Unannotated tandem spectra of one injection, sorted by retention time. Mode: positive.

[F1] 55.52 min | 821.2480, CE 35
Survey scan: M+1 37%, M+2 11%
271.1169 / 94
433.2067 / 10
475.2338 / 4
501.1829 / 2
519.1939 / 100
573.4103 / 7
803.3547 / 4

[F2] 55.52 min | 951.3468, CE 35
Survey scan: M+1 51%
271.1220 / 38
313.2141 / 4
349.0582 / 3
433.3231 / 5
501.1346 / 3
519.1929 / 100
685.4207 / 3
703.3682 / 6
932.3708 / 3
933.3989 / 9

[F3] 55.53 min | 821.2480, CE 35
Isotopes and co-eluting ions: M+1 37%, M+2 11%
271.0815 / 92
272.1384 / 13
433.0790 / 11
475.2047 / 3
519.1617 / 100
520.2464 / 28
573.2670 / 9
574.2978 / 4
735.2021 / 4
803.3517 / 4

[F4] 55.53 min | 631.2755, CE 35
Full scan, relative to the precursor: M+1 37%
299.1526 / 3
434.3876 / 3
464.2361 / 12
587.2584 / 65
595.3391 / 4
613.2111 / 100

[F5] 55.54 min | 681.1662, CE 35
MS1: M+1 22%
258.0631 / 4
286.1667 / 11
301.0798 / 100
433.2111 / 3
463.2918 / 5
505.1631 / 3
549.2573 / 55
595.0589 / 10
662.2803 / 5
663.4581 / 3

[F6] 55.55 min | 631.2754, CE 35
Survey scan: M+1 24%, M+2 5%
299.1133 / 3
434.2609 / 2
464.3485 / 11
490.2763 / 3
587.2880 / 59
595.3618 / 2
613.2944 / 100

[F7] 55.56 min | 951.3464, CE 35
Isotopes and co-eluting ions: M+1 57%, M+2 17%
271.0812 / 30
433.1757 / 8
475.3657 / 2
519.1788 / 100
520.1829 / 3
685.3834 / 10
703.5307 / 9
737.3701 / 2
932.5226 / 4
933.3672 / 7

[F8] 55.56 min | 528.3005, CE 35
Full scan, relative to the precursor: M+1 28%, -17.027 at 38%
216.8032 / 41
309.2667 / 18
347.4234 / 17
348.1566 / 16
364.1232 / 14
378.6856 / 45
492.2654 / 13
496.2807 / 18
509.2853 / 14
510.3670 / 100

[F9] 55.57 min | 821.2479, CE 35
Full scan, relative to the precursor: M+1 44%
271.0615 / 84
272.1774 / 17
433.1931 / 10
434.2516 / 3
475.0936 / 3
519.1859 / 100
520.2661 / 23
573.2539 / 7
574.2610 / 3
803.3709 / 4

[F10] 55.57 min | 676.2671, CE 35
492.3173 / 10
493.2512 / 5
625.5481 / 6
626.3302 / 5
639.3586 / 6
640.3636 / 10
643.3610 / 10
644.3629 / 10
657.3521 / 100
658.3975 / 100

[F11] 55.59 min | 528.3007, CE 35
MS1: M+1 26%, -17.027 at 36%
216.7882 / 39
309.2460 / 10
347.3005 / 26
378.7066 / 53
484.5217 / 14
486.4115 / 16
492.2680 / 18
496.2899 / 19
509.4835 / 11
510.1856 / 100

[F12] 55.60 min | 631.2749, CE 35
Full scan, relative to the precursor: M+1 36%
299.2325 / 4
434.2774 / 3
464.2978 / 12
465.3128 / 4
490.2370 / 2
587.3058 / 70
588.3663 / 24
613.3353 / 100
614.2791 / 39

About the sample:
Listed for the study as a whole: Petroselinum crispum, blank sample
Instrument: LTQ-FT (Thermo Fisher Scientific)
Sample: organism: Petroselinum crispum; tissue: shoot; treatment: cultivation shelf grown
Data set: LC-MS analysis of parsley
